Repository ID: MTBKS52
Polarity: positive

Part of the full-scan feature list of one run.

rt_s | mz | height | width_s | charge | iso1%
1063 | 614.554 | 5.0e1 | 5 | - | -
1063 | 574.531 | 5.0e1 | 7 | - | -
1063 | 549.518 | 4.8e1 | 6 | - | -
1063 | 782.714 | 2.4e1 | 6 | - | -
1063 | 665.462 | 1.9e1 | 4 | - | -
1064 | 666.682 | 5.3e1 | 7 | - | -
1064 | 551.536 | 5.0e1 | 9 | - | -
1064 | 657.610 | 4.9e1 | 7 | - | -
1064 | 510.507 | 3.8e1 | 14 | - | -
1064 | 559.506 | 3.2e1 | 7 | - | -
1064 | 484.387 | 2.2e1 | 4 | - | -
1064 | 685.432 | 1.9e1 | 5 | - | -
1064 | 476.414 | 1.3e1 | 4 | - | -
1064 | 499.389 | 1.3e1 | 4 | - | -
1064 | 629.572 | 5.2e1 | 14 | - | -
1064 | 615.566 | 4.7e1 | 7 | - | -
1064 | 586.529 | 3.8e1 | 15 | - | -
1064 | 750.540 | 3.7e1 | 4 | - | -
1064 | 705.522 | 3.7e1 | 6 | - | -
1064 | 556.573 | 3.5e1 | 8 | - | -
1064 | 508.486 | 3.4e1 | 6 | - | -
1064 | 611.643 | 2.8e1 | 5 | - | -
1064 | 399.309 | 2.2e1 | 5 | - | -
1064 | 430.924 | 2.1e1 | 5 | - | -
1064 | 313.239 | 2.1e1 | 7 | - | -
1064 | 498.505 | 1.9e1 | 4 | - | -
1064 | 441.377 | 1.5e1 | 5 | - | -
1065 | 615.555 | 5.4e1 | 9 | - | -
1065 | 553.551 | 5.0e1 | 12 | - | -
1065 | 677.673 | 4.7e1 | 5 | - | -
1065 | 560.513 | 4.1e1 | 4 | - | -
1065 | 265.971 | 3.6e1 | 4 | - | -
1065 | 413.273 | 3.0e1 | 4 | - | -
1065 | 528.423 | 2.8e1 | 4 | - | -
1065 | 473.361 | 2.6e1 | 8 | - | -
1065 | 505.451 | 2.3e1 | 5 | - | -
1065 | 517.459 | 2.2e1 | 5 | - | -
1065 | 493.448 | 2.0e1 | 4 | - | -
1065 | 449.383 | 1.7e1 | 4 | - | -
1065 | 533.361 | 1.3e1 | 4 | - | -
1065 | 643.591 | 4.9e1 | 17 | - | -
1065 | 572.499 | 3.8e1 | 3 | - | -
1065 | 534.504 | 3.7e1 | 4 | - | -
1065 | 529.441 | 2.5e1 | 5 | - | -
1065 | 528.548 | 2.4e1 | 5 | - | -
1065 | 335.286 | 1.7e1 | 4 | - | -
1066 | 657.589 | 5.3e1 | 5 | - | -
1066 | 702.674 | 5.2e1 | 7 | - | -
1066 | 565.545 | 5.1e1 | 5 | - | -
1066 | 522.498 | 4.7e1 | 9 | - | -
1066 | 537.513 | 4.7e1 | 10 | - | -
1066 | 712.664 | 3.6e1 | 5 | - | -
1066 | 511.504 | 3.0e1 | 4 | - | -
1066 | 695.498 | 1.6e1 | 5 | - | -
1067 | 663.651 | 5.2e1 | 3 | - | -
1067 | 641.571 | 3.5e1 | 4 | - | -
1067 | 357.272 | 3.2e1 | 4 | - | -
1067 | 532.487 | 3.1e1 | 5 | - | -
1067 | 401.298 | 2.8e1 | 4 | - | -
1067 | 555.580 | 2.8e1 | 3 | - | -
1067 | 544.481 | 2.1e1 | 5 | - | -
1067 | 515.432 | 1.3e1 | 4 | - | -
1067 | 686.653 | 5.2e1 | 6 | - | -
1067 | 597.526 | 3.0e1 | 5 | - | -
1068 | 525.517 | 2.6e1 | 5 | - | -
1068 | 366.328 | 1.5e1 | 3 | - | -
1068 | 672.645 | 5.4e1 | 4 | - | -
1069 | 482.841 | 5.2e1 | 3 | - | -
1069 | 625.672 | 3.5e1 | 4 | - | -
1069 | 736.583 | 2.5e1 | 4 | - | -
1069 | 454.807 | 4.6e1 | 3 | - | -
1069 | 178.997 | 3.3e1 | 4 | - | -
1069 | 108.966 | 2.4e1 | 4 | - | -
1070 | 158.006 | 4.1e1 | 13 | - | -
1070 | 328.895 | 3.2e1 | 4 | - | -
1070 | 425.767 | 4.6e1 | 4 | - | -
1070 | 370.834 | 4.4e1 | 3 | - | -
1070 | 520.728 | 2.7e1 | 4 | - | -
1071 | 254.918 | 5.4e1 | 3 | - | -
1071 | 130.011 | 2.8e1 | 10 | - | -
1071 | 124.961 | 2.3e1 | 8 | - | -
1072 | 370.838 | 2.9e1 | 5 | - | -
1072 | 217.868 | 2.5e1 | 4 | - | -
1073 | 212.885 | 2.8e1 | 4 | - | -
1073 | 255.912 | 2.3e1 | 3 | - | -
1073 | 139.470 | 2.2e1 | 4 | - | -
1073 | 447.735 | 1.4e1 | 4 | - | -
1073 | 608.613 | 1.0e1 | 4 | - | -
1073 | 174.958 | 5.2e1 | 3 | - | -
1073 | 429.743 | 2.7e1 | 5 | - | -
1073 | 240.887 | 1.6e1 | 4 | - | -
1074 | 239.893 | 5.0e1 | 4 | - | -
1074 | 133.932 | 4.1e1 | 3 | - | -
1074 | 129.959 | 2.4e1 | 12 | - | -
1074 | 479.702 | 1.6e1 | 3 | - | -
1074 | 113.020 | 1.2e1 | 5 | - | -
1075 | 358.819 | 4.3e1 | 7 | - | -
1075 | 294.869 | 2.3e1 | 5 | - | -
1075 | 141.002 | 2.3e1 | 8 | - | -
1075 | 127.972 | 1.8e1 | 3 | - | -
1075 | 102.016 | 1.7e1 | 8 | - | -
1075 | 475.726 | 1.0e1 | 3 | - | -
1076 | 126.965 | 3.5e1 | 7 | - | -
1076 | 304.897 | 3.2e1 | 3 | - | -
1076 | 253.842 | 1.3e1 | 4 | - | -
1076 | 508.727 | 1.2e1 | 4 | - | -
1076 | 420.795 | 3.1e1 | 3 | - | -
1077 | 185.930 | 1.0e1 | 4 | - | -
1077 | 299.904 | 3.7e1 | 5 | - | -
1077 | 126.965 | 3.5e1 | 7 | - | -
1077 | 325.840 | 1.0e1 | 3 | - | -
1077 | 117.967 | 1.0e1 | 5 | - | -
1078 | 145.936 | 4.6e1 | 16 | - | -
1078 | 152.998 | 2.0e1 | 4 | - | -
1078 | 236.939 | 1.0e1 | 6 | - | -
1078 | 494.817 | 3.3e1 | 9 | - | -
1078 | 127.458 | 1.8e1 | 14 | - | -
1078 | 230.890 | 1.7e1 | 4 | - | -
1078 | 137.967 | 1.4e1 | 5 | - | -
1079 | 110.522 | 3.8e1 | 12 | - | -
1079 | 140.963 | 2.7e1 | 3 | - | -
1079 | 139.995 | 2.3e1 | 5 | - | -
1079 | 146.983 | 2.1e1 | 4 | - | -
1079 | 206.437 | 1.2e1 | 8 | - | -
1079 | 365.813 | 1.1e1 | 4 | - | -
1079 | 463.729 | 1.0e1 | 4 | - | -
1079 | 174.964 | 9.7e0 | 5 | - | -
1079 | 109.024 | 1.9e1 | 15 | - | -
1079 | 247.951 | 1.1e1 | 4 | - | -
1080 | 136.464 | 1.9e1 | 11 | - | -
1080 | 163.997 | 1.5e1 | 10 | - | -
1080 | 288.902 | 1.1e1 | 6 | - | -
1080 | 144.988 | 2.8e1 | 3 | - | -
1081 | 512.828 | 3.7e1 | 8 | - | -
1081 | 260.881 | 3.3e1 | 7 | - | -
1081 | 276.899 | 3.1e1 | 7 | - | -
1081 | 244.874 | 2.2e1 | 4 | - | -
1081 | 131.975 | 2.1e1 | 6 | - | -
1081 | 285.897 | 2.0e1 | 7 | - | -
1081 | 125.475 | 1.1e1 | 8 | - | -
1081 | 103.961 | 9.6e0 | 6 | - | -
1081 | 259.897 | 5.1e1 | 10 | - | -
1081 | 454.801 | 1.5e1 | 6 | - | -
1082 | 241.893 | 5.0e1 | 4 | - | -
1082 | 126.964 | 2.3e1 | 11 | - | -
1082 | 218.873 | 1.2e1 | 4 | - | -
1082 | 420.789 | 1.0e1 | 5 | - | -
1083 | 156.976 | 3.9e1 | 4 | - | -
1083 | 451.801 | 2.0e1 | 9 | - | -
1083 | 361.806 | 1.6e1 | 5 | - | -
1083 | 165.986 | 1.1e1 | 3 | - | -
1083 | 141.004 | 1.0e1 | 7 | - | -
1083 | 183.996 | 1.7e1 | 3 | - | -
1084 | 242.892 | 1.3e1 | 4 | - | -
1084 | 478.725 | 1.0e1 | 7 | - | -
1084 | 305.899 | 2.0e1 | 5 | - | -
1085 | 294.859 | 1.3e1 | 4 | - | -
1085 | 184.989 | 2.0e1 | 4 | - | -
1085 | 124.961 | 1.0e1 | 5 | - | -
1086 | 480.723 | 3.3e1 | 9 | - | -
1086 | 199.998 | 1.1e1 | 4 | - | -
1088 | 244.875 | 3.5e1 | 7 | - | -
1088 | 276.903 | 3.3e1 | 7 | - | -
1088 | 131.977 | 1.6e1 | 9 | - | -
1088 | 481.730 | 1.5e1 | 9 | - | -
1089 | 155.996 | 1.4e1 | 6 | - | -
1089 | 275.894 | 3.0e1 | 7 | - | -
1089 | 238.374 | 1.2e1 | 4 | - | -
1090 | 110.525 | 1.1e1 | 4 | - | -
1090 | 172.003 | 2.0e1 | 5 | - | -
1090 | 293.859 | 1.1e1 | 5 | - | -
1091 | 217.867 | 1.8e1 | 8 | - | -
1091 | 235.877 | 1.1e1 | 5 | - | -
1091 | 115.969 | 4.2e1 | 12 | - | -
1092 | 117.963 | 1.7e1 | 6 | - | -
1092 | 408.796 | 4.9e1 | 8 | - | -
1093 | 117.936 | 1.9e1 | 3 | - | -
1093 | 111.972 | 5.3e1 | 8 | - | -
1093 | 285.895 | 1.5e1 | 3 | - | -
1093 | 108.964 | 1.3e1 | 5 | - | -
1094 | 241.893 | 3.0e1 | 6 | - | -
1094 | 304.892 | 2.1e1 | 4 | - | -
1094 | 481.739 | 1.3e1 | 5 | - | -
1095 | 140.961 | 2.1e1 | 13 | - | -
1095 | 230.898 | 1.1e1 | 4 | - | -
1096 | 244.871 | 1.8e1 | 6 | - | -
1096 | 481.739 | 1.3e1 | 5 | - | -
1096 | 102.016 | 9.7e0 | 12 | - | -
1096 | 107.958 | 9.1e0 | 3 | - | -
1097 | 193.932 | 1.4e1 | 5 | - | -
1098 | 126.970 | 1.9e1 | 5 | - | -
1098 | 131.934 | 1.0e1 | 5 | - | -
1098 | 100.935 | 1.3e1 | 4 | - | -
1099 | 131.973 | 1.3e1 | 5 | - | -
1100 | 304.898 | 2.4e1 | 7 | - | -
1100 | 158.008 | 1.7e1 | 9 | - | -
1101 | 112.017 | 9.1e0 | 3 | - | -
1102 | 241.891 | 2.0e1 | 6 | - | -
1102 | 248.868 | 9.1e0 | 5 | - | -
1102 | 235.874 | 1.5e1 | 4 | - | -
1102 | 141.001 | 1.3e1 | 12 | - | -
1103 | 145.936 | 4.1e1 | 11 | - | -
1103 | 146.941 | 2.2e1 | 7 | - | -
1103 | 193.929 | 1.4e1 | 4 | - | -
1104 | 182.984 | 5.1e1 | 7 | - | -
1104 | 408.797 | 2.8e1 | 7 | - | -
1104 | 126.969 | 1.3e1 | 6 | - | -
1105 | 117.939 | 3.2e1 | 14 | - | -
1105 | 100.511 | 1.1e1 | 6 | - | -
1106 | 163.944 | 9.6e0 | 4 | - | -
1106 | 318.796 | 1.4e1 | 4 | - | -
1106 | 131.976 | 1.0e1 | 5 | - | -
1107 | 107.956 | 1.8e1 | 3 | - | -
1107 | 276.900 | 1.5e1 | 12 | - | -
1108 | 117.943 | 2.9e1 | 4 | - | -
1109 | 111.970 | 1.6e1 | 10 | - | -
1109 | 114.972 | 2.8e1 | 15 | - | -
1110 | 139.968 | 4.3e1 | 7 | - | -
1110 | 217.863 | 1.1e1 | 5 | - | -
1110 | 287.894 | 2.4e1 | 7 | - | -
1112 | 260.874 | 1.1e1 | 5 | - | -
1113 | 145.936 | 4.4e1 | 8 | - | -
1113 | 262.862 | 1.6e1 | 4 | - | -
1115 | 263.874 | 2.8e1 | 3 | - | -
1115 | 154.972 | 1.3e1 | 5 | - | -
1117 | 182.979 | 2.2e1 | 3 | - | -
1117 | 145.932 | 3.9e1 | 6 | - | -
1117 | 117.940 | 3.7e1 | 14 | - | -
1118 | 158.007 | 1.7e1 | 3 | - | -
1118 | 112.961 | 1.1e1 | 9 | - | -
1120 | 263.879 | 1.9e1 | 4 | - | -
1121 | 186.962 | 3.2e1 | 5 | 1 | 16
1121 | 100.936 | 2.3e1 | 13 | 1 | 13
1122 | 258.897 | 3.7e1 | 3 | - | -
1122 | 146.942 | 3.0e1 | 15 | - | -
1122 | 235.878 | 1.3e1 | 5 | - | -
1123 | 140.966 | 9.7e0 | 9 | - | -
1124 | 100.936 | 2.0e1 | 10 | - | -
1125 | 114.968 | 1.7e1 | 4 | - | -
1125 | 163.944 | 1.2e1 | 12 | - | -
1125 | 235.881 | 1.3e1 | 5 | - | -
1126 | 186.966 | 2.8e1 | 3 | - | -
1128 | 159.974 | 2.3e1 | 7 | - | -
1128 | 115.970 | 1.0e1 | 5 | - | -
1128 | 303.889 | 9.1e0 | 6 | - | -
1129 | 130.972 | 4.3e1 | 6 | - | -
1129 | 263.874 | 1.8e1 | 7 | - | -
1129 | 117.938 | 3.7e1 | 8 | - | -
1130 | 186.961 | 2.8e1 | 4 | - | -
1130 | 139.971 | 2.1e1 | 6 | - | -
1131 | 111.973 | 1.0e1 | 10 | - | -
1131 | 114.973 | 1.6e1 | 12 | - | -
1132 | 112.958 | 1.2e1 | 7 | - | -
1133 | 146.941 | 2.9e1 | 6 | - | -
1134 | 182.974 | 1.5e1 | 6 | - | -
1137 | 186.962 | 4.2e1 | 5 | - | -
1137 | 107.955 | 2.2e1 | 17 | - | -
1137 | 246.873 | 1.6e1 | 3 | - | -
1137 | 263.869 | 1.9e1 | 7 | - | -
1138 | 146.944 | 3.0e1 | 4 | - | -
1139 | 142.965 | 2.0e1 | 3 | - | -
1139 | 408.795 | 1.4e1 | 10 | - | -
1139 | 140.964 | 9.7e0 | 5 | - | -
1141 | 135.950 | 4.1e1 | 41 | - | -
1141 | 163.945 | 1.6e1 | 6 | - | -
1142 | 143.966 | 3.3e1 | 15 | - | -
1142 | 258.890 | 2.4e1 | 5 | - | -
1143 | 128.954 | 4.1e1 | 21 | - | -
1143 | 116.954 | 9.1e0 | 2 | - | -
1145 | 453.799 | 1.1e1 | 3 | - | -
1146 | 142.967 | 1.9e1 | 11 | - | -
1146 | 195.914 | 1.1e1 | 2 | - | -
1147 | 100.933 | 2.4e1 | 14 | - | -
1147 | 145.935 | 4.8e1 | 31 | - | -
1148 | 262.862 | 1.1e1 | 4 | - | -
1149 | 107.955 | 2.6e1 | 2 | - | -
1149 | 163.947 | 2.0e1 | 6 | - | -
1150 | 258.890 | 1.6e1 | 5 | - | -
1151 | 241.891 | 1.2e1 | 8 | - | -
1152 | 195.923 | 1.1e1 | 8 | - | -
1154 | 142.964 | 1.7e1 | 5 | - | -
1154 | 263.874 | 1.5e1 | 2 | - | -
1154 | 408.801 | 1.3e1 | 5 | - | -
1155 | 130.968 | 3.2e1 | 6 | - | -
1155 | 143.966 | 3.1e1 | 6 | - | -
1156 | 111.037 | 9.1e0 | 4 | - | -
1156 | 143.962 | 3.2e1 | 11 | - | -
1156 | 146.939 | 2.3e1 | 10 | - | -
1156 | 112.964 | 1.2e1 | 4 | - | -
1157 | 186.963 | 3.2e1 | 14 | - | -
1160 | 100.937 | 1.8e1 | 19 | - | -
1160 | 139.971 | 1.4e1 | 9 | - | -
1161 | 263.870 | 1.4e1 | 5 | - | -
1162 | 163.944 | 1.7e1 | 5 | - | -
1162 | 186.961 | 2.5e1 | 5 | - | -
1164 | 142.964 | 1.3e1 | 4 | - | -
1164 | 114.966 | 1.2e1 | 3 | - | -
1165 | 107.954 | 2.0e1 | 7 | - | -
1165 | 143.967 | 2.4e1 | 6 | - | -
